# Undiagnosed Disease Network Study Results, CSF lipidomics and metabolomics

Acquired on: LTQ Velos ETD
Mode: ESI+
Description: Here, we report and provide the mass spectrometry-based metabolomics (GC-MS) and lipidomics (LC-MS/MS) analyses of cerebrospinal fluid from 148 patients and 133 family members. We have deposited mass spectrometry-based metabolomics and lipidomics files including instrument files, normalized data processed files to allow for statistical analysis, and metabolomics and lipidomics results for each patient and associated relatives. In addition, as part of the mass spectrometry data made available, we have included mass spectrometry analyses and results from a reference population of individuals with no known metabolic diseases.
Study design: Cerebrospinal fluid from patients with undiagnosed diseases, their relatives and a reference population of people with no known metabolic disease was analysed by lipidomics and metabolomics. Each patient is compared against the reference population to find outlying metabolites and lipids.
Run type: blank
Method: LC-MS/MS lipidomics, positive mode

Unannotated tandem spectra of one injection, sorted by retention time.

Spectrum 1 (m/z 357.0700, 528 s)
266.9993 177
267.9992 242
268.9961 448
270.9754 14
285.0094 160
286.0097 244
287.0067 442
341.0357 28
357.0675 999

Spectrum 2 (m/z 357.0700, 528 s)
267.0653 317
267.9755 265
269.0003 999
270.0150 99
270.9438 41
283.2782 42
285.0544 65
286.0930 57
287.0543 188
296.3152 39
297.1981 33
298.9689 66
339.3757 48
340.0956 42
341.0266 54

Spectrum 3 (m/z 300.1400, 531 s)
81.0097 8
164.9963 11
168.1989 22
183.0349 13
190.8705 7
199.1797 37
210.1973 6
214.9893 17
223.1107 9
226.7682 33
232.1980 27
240.1411 53
240.9709 14
242.0934 21
243.2392 26
244.3052 15
245.1426 13
250.2786 10
255.9265 8
269.2334 10
271.1124 5
282.1670 173
283.2173 100
284.1012 23
300.1400 999

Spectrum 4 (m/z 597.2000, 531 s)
119.8394 677
147.1104 751
155.0113 692
207.1598 789
208.9785 758
227.2744 628
243.0178 766
262.2055 885
264.8137 723
266.7563 755
313.8256 999
331.3246 721
463.0259 806
466.2619 902
502.0729 642

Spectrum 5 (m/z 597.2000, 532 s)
176.9843 72
311.0284 77
409.3793 77
480.9290 113
482.0441 76
508.9993 71
512.0137 450
513.0220 508
515.0853 77
522.5302 84
523.1786 83
529.0328 86
536.8779 999
537.5290 99
538.1663 178
538.9604 805
539.9842 108
552.8077 363
555.1728 139
556.1686 75
559.3716 102
560.8408 326
562.0486 204
578.4357 204
579.3500 608
580.3693 234
588.1310 85
588.8161 94

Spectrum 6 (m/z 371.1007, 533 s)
106.0863 45
149.0449 48
266.9990 917
281.0510 110
285.0096 921
299.0611 44
355.0701 999

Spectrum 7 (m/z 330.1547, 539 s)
74.9832 50
116.0343 76
140.0164 60
145.1866 160
169.1261 120
186.0497 889
195.1699 67
203.2576 59
207.1626 282
210.9577 72
238.2885 184
241.2725 65
245.0468 92
253.1894 86
253.8078 67
256.2445 135
258.1169 168
259.0805 107
270.2965 999
271.0862 133
271.9791 176
288.8802 98
294.9955 206
298.3123 50
311.2664 330
312.2258 674
313.2840 355
318.3673 63

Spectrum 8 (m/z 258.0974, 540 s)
81.0012 138
83.1136 87
97.0542 36
103.0810 73
116.0210 119
125.0145 38
137.9608 51
145.0068 118
158.0639 91
168.1378 102
173.1761 55
196.9277 31
199.0096 205
199.9322 174
205.9525 32
213.0143 85
214.0739 206
215.1557 43
216.1468 57
217.0369 118
226.1812 305
230.2571 74
240.1624 907
241.1487 999

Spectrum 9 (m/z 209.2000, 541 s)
139.1454 180
149.0073 848
153.1733 31
166.9764 517
181.2338 41
191.0520 999
191.9478 46

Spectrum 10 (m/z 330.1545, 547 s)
73.0990 131
145.0683 273
148.0773 139
155.1853 55
186.1446 794
187.1479 136
207.0704 322
213.1560 89
228.1735 49
237.2071 72
238.2481 276
244.9257 92
246.1112 63
247.1714 49
255.0525 172
258.1668 242
262.0956 51
267.1223 95
268.2969 445
270.2949 999
271.9573 173
273.2106 93
290.0217 54
294.0893 62
302.0503 87
311.2589 198
312.2701 426
313.1386 485

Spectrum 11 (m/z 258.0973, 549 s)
81.0804 83
89.1151 84
90.0939 121
99.0493 52
138.1836 63
141.0680 54
155.0439 54
163.1654 69
172.8586 143
182.0005 95
182.9287 50
184.1984 120
197.8528 276
198.9918 64
199.8485 409
202.0720 50
203.9523 97
205.0616 81
212.0943 133
213.0612 124
216.2561 74
217.0138 129
219.9767 121
221.0355 79
223.1608 94
226.1128 104
240.2701 999
241.1580 479

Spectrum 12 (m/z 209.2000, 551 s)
100.1370 84
123.1000 35
133.0443 33
139.1484 245
148.9999 999
153.1281 80
163.1814 31
167.0062 490
182.2178 189
191.0816 999

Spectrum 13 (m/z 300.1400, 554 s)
83.1115 37
123.0800 38
181.1919 42
199.0889 86
203.1733 46
215.0094 129
223.7866 52
228.2656 92
234.2777 94
241.2471 201
242.0169 76
245.1836 48
246.1518 40
253.3152 41
258.1493 40
258.8619 42
269.9970 107
272.1827 32
280.7419 55
282.2151 493
283.2102 999

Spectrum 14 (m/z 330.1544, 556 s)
87.0065 176
130.0839 86
145.1445 243
148.1335 39
186.0899 489
207.2282 243
237.0437 58
238.2315 37
242.9746 40
256.2457 54
258.1062 148
262.0370 33
267.2393 41
270.0580 999
270.9822 296
272.1332 119
272.9420 42
277.1855 30
286.0298 80
287.1007 64
288.7824 67
294.1479 159
308.0939 30
311.3044 96
312.2516 597
313.0530 115

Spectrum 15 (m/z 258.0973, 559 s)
91.0930 67
133.1089 51
156.0043 101
165.1780 281
172.1777 65
186.1675 173
194.9725 218
197.0064 280
198.0779 517
199.0997 66
200.0010 143
201.0959 73
209.0934 41
215.0557 96
217.0403 99
220.0971 61
220.9273 49
234.1051 117
235.8419 126
240.1947 895
241.2388 999

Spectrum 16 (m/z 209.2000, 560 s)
139.1760 158
149.0162 999
167.1592 578
191.1322 961

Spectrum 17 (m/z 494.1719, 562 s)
277.2586 30
295.2810 36
325.1308 31
409.0646 58
434.0618 125
435.1210 86
436.0857 34
437.0866 62
445.1740 999
452.9615 32
475.5712 95
476.8270 371
485.4655 50

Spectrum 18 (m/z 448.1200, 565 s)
147.0655 153
148.0642 49
149.0447 207
149.0623 86
150.0435 52
151.0412 104
225.0550 33
226.0440 36
227.0408 31
326.9808 37
327.9838 54
342.0179 182
343.0149 398
344.0153 999
360.0284 104
361.0254 154
362.0263 416
432.0833 42

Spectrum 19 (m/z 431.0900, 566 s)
147.0655 126
149.0447 206
149.0620 47
151.0416 62
326.9835 73
341.0175 175
342.0181 170
343.0150 999
359.0284 75
360.0285 86
361.0258 389
431.0857 76

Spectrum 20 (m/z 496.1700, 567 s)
211.2603 102
225.8719 36
283.2259 116
301.1257 37
357.0531 34
410.9587 104
411.7352 54
436.0294 119
437.0757 55
438.1240 111
447.2295 46
451.4810 31
454.9661 75
457.9207 33
478.3492 115
479.3810 999

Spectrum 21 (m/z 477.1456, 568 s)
164.8979 98
292.1549 41
301.2425 39
306.8643 47
331.0686 45
342.9585 46
357.1582 234
358.1772 93
370.2941 112
375.1082 70
379.1649 64
391.9302 139
392.9276 61
403.3665 79
405.2389 85
409.3716 45
417.1217 261
432.8498 92
434.0808 43
435.3455 45
441.2132 208
442.0872 44
445.2581 39
450.1125 68
453.9172 47
459.2967 999
460.3000 870
468.7300 106

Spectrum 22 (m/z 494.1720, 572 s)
177.2106 60
209.2153 59
277.1415 102
283.1698 66
285.2722 340
293.2637 99
295.1984 127
311.2292 88
325.1672 197
327.2841 74
328.7856 59
357.0961 55
404.7573 100
408.9874 429
410.0090 91
419.0368 86
434.0688 219
434.9965 231
436.0045 230
436.9974 152
444.4662 70
445.1222 239
458.2443 88
458.9805 108
465.3902 56
475.4252 260
476.2541 576
477.3581 999

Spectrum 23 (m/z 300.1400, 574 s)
106.1014 79
108.0016 229
112.0632 34
168.1584 34
172.0865 34
175.1535 64
186.0678 52
190.1540 43
199.2128 68
202.0631 118
210.1065 61
211.1536 34
211.9402 48
215.0081 209
218.2104 41
224.9863 101
237.9641 54
240.1957 228
241.0256 139
243.2553 75
254.2521 99
258.2248 165
259.1134 150
263.0963 36
272.1407 75
282.0874 642
283.2331 999
287.8695 65

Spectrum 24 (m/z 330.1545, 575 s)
130.1234 17
145.1409 63
145.9198 14
165.1081 17
171.0894 9
173.1241 10
186.1196 148
196.9579 10
207.2042 63
213.1099 18
236.7830 9
238.1243 22
244.9284 43
253.0432 12
255.2491 16
256.0822 9
258.1497 24
270.2800 138
271.1313 24
272.3138 36
273.0974 21
288.1768 20
288.8085 17
293.9847 40
311.3494 37
312.3474 76
313.1725 78
330.1505 999

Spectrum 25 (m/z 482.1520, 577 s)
225.0741 48
283.2145 137
297.0685 272
396.9731 110
397.8721 35
422.0900 174
423.0373 181
424.2398 77
425.0878 37
438.0277 32
463.3982 113
464.4336 155
465.4131 999
473.2378 33
473.9960 35

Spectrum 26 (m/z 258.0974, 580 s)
93.1249 55
95.1115 55
104.1429 61
112.0738 68
128.9974 35
135.1763 74
150.9812 52
164.9966 65
168.1340 78
182.0637 58
187.2155 373
198.0667 131
199.1399 94
200.2555 100
200.9253 31
214.1061 260
215.1243 57
216.0067 76
217.0278 60
217.7984 31
220.0381 194
240.2560 999
241.1501 654
248.1315 196
248.8905 81
258.0973 609

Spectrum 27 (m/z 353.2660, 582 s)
134.0976 156
139.1407 129
151.0673 191
165.0578 165
172.1973 398
173.1980 310
174.1258 189
211.0722 242
219.1595 285
220.1391 294
221.0988 190
230.1842 467
233.2341 179
235.1664 148
261.3289 245
267.8950 166
268.9032 290
279.2687 168
280.2457 194
291.1750 124
293.0572 780
293.8908 464
295.1348 629
309.2306 245
311.3105 191
317.1519 257
335.1614 999
336.2735 215

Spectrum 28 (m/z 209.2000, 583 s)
100.1102 46
139.1036 178
149.0662 999
151.0406 36
153.0844 65
167.0580 441
182.1773 184
191.0658 900

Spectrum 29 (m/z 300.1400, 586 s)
106.1366 126
190.2341 35
195.2171 53
205.2364 95
210.0400 30
214.9709 51
224.2230 80
239.1118 56
240.0490 200
242.1040 202
245.0612 164
257.8864 162
259.0422 169
264.1927 93
265.2340 114
266.2120 49
268.3341 187
279.1269 39
280.8525 47
282.3066 999
283.2180 833

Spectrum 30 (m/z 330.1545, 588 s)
73.0994 153
130.1109 82
145.1164 316
145.9260 63
186.0986 999
187.0390 161
205.2015 56
207.1022 158
227.0414 56
237.2318 73
244.8569 111
253.2587 63
255.2902 60
258.1378 86
267.1360 52
268.3005 427
270.2935 713
271.0321 76
272.2318 270
273.0004 77
274.3275 65
287.9780 92
288.7775 68
295.0653 65
300.2874 122
311.3241 372
312.2520 691
313.2319 273

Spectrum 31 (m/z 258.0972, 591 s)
56.9937 40
69.0653 157
90.1031 116
109.1367 250
149.1463 37
150.0822 45
158.0687 32
170.9696 59
175.0316 160
176.1637 147
186.1138 349
187.2198 115
197.8734 234
199.0355 294
199.8264 181
212.1765 58
213.2496 90
214.1928 35
216.0023 84
216.9608 148
219.9383 65
227.9329 92
239.2791 126
240.2319 876
241.2030 999
242.0941 102

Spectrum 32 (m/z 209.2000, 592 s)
100.1235 64
139.1522 180
148.9975 989
152.1633 34
153.1348 50
166.0682 35
167.0715 519
182.1994 223
191.0411 999

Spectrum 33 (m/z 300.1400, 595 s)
80.9287 172
93.1240 102
106.0932 38
119.1006 94
125.1490 75
141.0840 72
172.1712 43
181.0600 57
182.1061 53
186.0985 43
189.1135 138
214.8928 196
222.2721 43
226.2750 106
240.1334 244
241.1777 379
242.0259 272
243.0677 166
245.2514 54
259.1532 272
263.9751 102
265.1017 156
270.0376 54
273.8523 36
281.1264 86
282.1994 781
283.2117 999
284.3496 235

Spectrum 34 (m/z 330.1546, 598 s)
118.9598 51
129.0566 66
130.1396 64
145.1595 315
148.0929 97
171.0923 55
186.1220 999
207.1488 376
215.0071 37
220.2549 48
232.0328 54
238.3016 198
245.0112 92
254.0895 87
256.2894 123
258.1175 304
264.1165 38
268.2488 650
270.2372 729
271.0289 196
272.0053 209
273.0917 157
288.0555 53
289.0406 214
294.8959 205
311.3495 185
312.3118 249
313.2274 207

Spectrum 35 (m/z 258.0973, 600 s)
57.0679 67
58.0816 72
106.0950 98
111.1051 126
126.0804 68
130.1358 112
149.1420 211
159.0460 72
160.0122 149
172.1875 171
183.1123 121
184.1830 114
186.2382 173
187.1130 175
191.1743 180
197.0986 72
198.0518 308
199.1077 581
199.9651 225
202.2271 207
215.1175 195
216.0568 343
216.9418 135
220.2761 145
226.0990 129
235.1773 61
240.2310 800
241.1852 999

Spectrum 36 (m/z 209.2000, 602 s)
100.1389 71
121.0685 34
139.1348 182
148.9976 925
163.1459 32
165.1958 31
167.0381 512
182.2280 178
191.0602 999

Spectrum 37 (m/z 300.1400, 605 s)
80.9691 48
106.0919 33
171.1060 102
191.1287 31
200.1287 49
210.0156 48
214.9297 46
225.1167 52
226.1062 72
226.9812 56
231.1211 47
232.1274 30
237.0431 32
240.0775 173
241.2607 155
242.0484 58
252.2001 171
257.2717 75
258.7174 209
263.1715 41
264.3207 109
272.1612 46
282.1386 999
283.2551 622

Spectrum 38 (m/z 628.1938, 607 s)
207.0094 79
223.1060 416
240.9954 36
285.2119 61
355.0817 203
371.1270 999
383.3599 99
415.3530 217
440.3727 36
445.1613 344
467.1875 36
470.2082 32
496.5032 31
538.8641 63
543.0793 226
543.8058 45
546.8315 31
567.3566 107
568.2825 121
569.4606 36
570.1774 138
570.8434 89
585.9916 68
592.1855 211
593.2042 355
606.4497 53
610.2581 369
611.3630 890

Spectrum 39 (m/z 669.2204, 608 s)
509.4942 94
539.3814 84
549.2614 113
552.8900 127
553.7370 176
567.0153 82
577.8344 62
584.0066 538
584.9467 331
587.3082 62
595.2623 59
597.4296 105
603.1143 60
609.1994 364
610.3062 150
611.2286 999
613.3825 89
624.9294 95
627.0658 62
631.2626 152
633.2233 205
639.3363 104
643.0563 80
651.0067 215
651.6975 335
652.4663 59
660.2188 181
661.1373 134

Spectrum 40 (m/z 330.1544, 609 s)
137.1404 105
139.0896 48
145.1207 183
186.1245 999
203.0982 43
204.2625 42
207.1259 238
219.2596 51
225.1750 44
245.0255 119
254.2574 61
256.2109 41
258.1286 244
262.0349 49
266.2660 62
268.3158 262
269.3199 152
270.3195 997
271.2255 144
272.2290 173
272.9613 51
274.7945 119
288.2937 61
294.1234 103
295.7456 76
311.2313 309
312.2795 305
313.2162 412

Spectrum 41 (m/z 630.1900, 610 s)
223.0318 423
224.1577 139
225.0448 205
241.1466 56
297.0865 61
355.1000 244
356.3808 59
357.1716 150
371.1317 453
372.1414 350
373.0625 999
377.3417 86
378.3875 57
391.1485 118
445.1310 113
447.2257 472
500.2655 50
514.8983 50
545.1373 341
570.0175 141
572.1633 167
586.0603 65
594.4924 252
595.3002 990
610.4325 66
611.7485 210
612.7457 284
613.5673 205

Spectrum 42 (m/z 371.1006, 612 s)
149.0449 93
266.9990 999
268.9780 46
281.0513 135
285.0096 937
299.0617 47
339.0389 46
355.0700 966

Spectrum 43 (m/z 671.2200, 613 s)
283.2340 86
372.0674 262
410.3602 182
439.2819 177
449.1087 936
468.5054 143
478.3425 237
543.5040 110
554.5988 83
555.5060 107
586.0226 671
586.7823 388
593.4409 90
609.8379 147
611.0482 503
613.0627 242
614.1727 321
620.5246 186
622.7681 145
626.7436 173
627.3531 448
629.2630 342
632.6882 98
634.0531 111
635.2633 60
648.3508 521
653.5554 999
654.7775 680

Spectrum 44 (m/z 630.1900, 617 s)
207.1991 108
223.1754 255
224.2749 488
225.0813 443
241.0942 292
355.1767 119
357.0778 466
371.1285 728
373.1556 999
375.9174 227
430.2595 135
445.2584 436
446.9275 744
447.6659 240
512.8486 117
545.2619 138
560.2100 147
564.1108 69
569.9085 223
573.3534 92
586.7861 446
594.0865 199
595.2440 622
598.5372 100
610.7826 231
612.0998 132
613.4879 696
622.8615 65

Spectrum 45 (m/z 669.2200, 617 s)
302.1629 158
397.1908 59
412.9490 37
431.8954 104
509.4947 96
513.1609 149
520.6207 154
539.1340 182
545.3717 75
549.5139 101
551.2001 59
553.0629 272
563.4216 99
571.5159 61
584.0972 162
585.1534 72
587.6081 158
593.9194 271
602.3316 150
606.8469 82
608.7889 75
609.9297 568
611.1373 581
612.2947 129
633.5484 418
642.8555 234
651.2780 999
652.6506 184

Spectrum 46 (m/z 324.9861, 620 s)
82.0237 67
99.0457 55
109.0380 70
114.0872 78
153.1558 72
169.2042 91
192.8143 81
205.1757 118
208.2231 59
233.1848 56
237.1892 99
243.0149 65
251.1852 115
261.1343 119
262.1047 64
265.2231 240
267.0576 342
269.2145 169
278.9527 214
280.9177 82
287.1825 135
289.2028 74
291.3151 172
293.1865 188
295.3026 83
306.1926 101
307.2692 999
308.1980 179

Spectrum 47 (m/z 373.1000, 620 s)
186.0578 113
266.9981 151
267.9983 98
268.9962 707
283.0478 127
285.0097 189
286.0108 105
287.0066 688
301.0549 41
335.2652 37
357.0680 999

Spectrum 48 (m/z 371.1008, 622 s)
149.0448 73
266.9989 999
281.0505 122
285.0095 895
299.0617 44
339.0375 36
355.0699 945

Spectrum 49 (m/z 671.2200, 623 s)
186.1229 137
350.3513 135
403.2873 219
457.2732 106
477.5758 108
551.1025 283
552.9376 223
554.1762 192
556.4454 284
559.5246 146
577.3333 102
585.9931 999
586.9254 675
589.0438 129
594.6510 381
608.2114 156
609.5295 157
611.3235 992
613.1223 596
614.4014 159
627.3016 399
634.2856 376
635.2889 444
636.7692 124
650.9918 178
652.5655 160
653.6838 544
654.6866 599

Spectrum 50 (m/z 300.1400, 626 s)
106.0302 41
122.9210 36
127.0033 52
130.1034 77
135.0371 182
143.9267 106
167.9424 291
200.1295 107
212.0971 89
214.9867 228
223.1663 39
225.2353 119
226.9274 46
237.1732 32
240.1202 63
240.9453 439
241.9428 213
244.9154 107
252.9200 48
254.1866 71
255.2866 39
257.2061 51
258.0904 214
258.9229 32
264.2336 156
265.0139 58
282.2310 566
283.2570 999

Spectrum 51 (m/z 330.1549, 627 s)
107.9999 83
129.1230 58
145.0591 317
176.1160 47
185.1333 54
186.0295 999
187.1647 92
207.1779 395
212.1631 104
230.1877 62
238.2880 126
245.0105 242
255.1451 53
258.0937 176
262.0733 67
267.0911 59
270.2263 783
270.8846 171
272.1149 257
274.1945 100
285.2173 132
288.1408 194
288.9108 67
294.0669 167
295.2176 61
311.3463 194
312.3134 610
313.2106 632
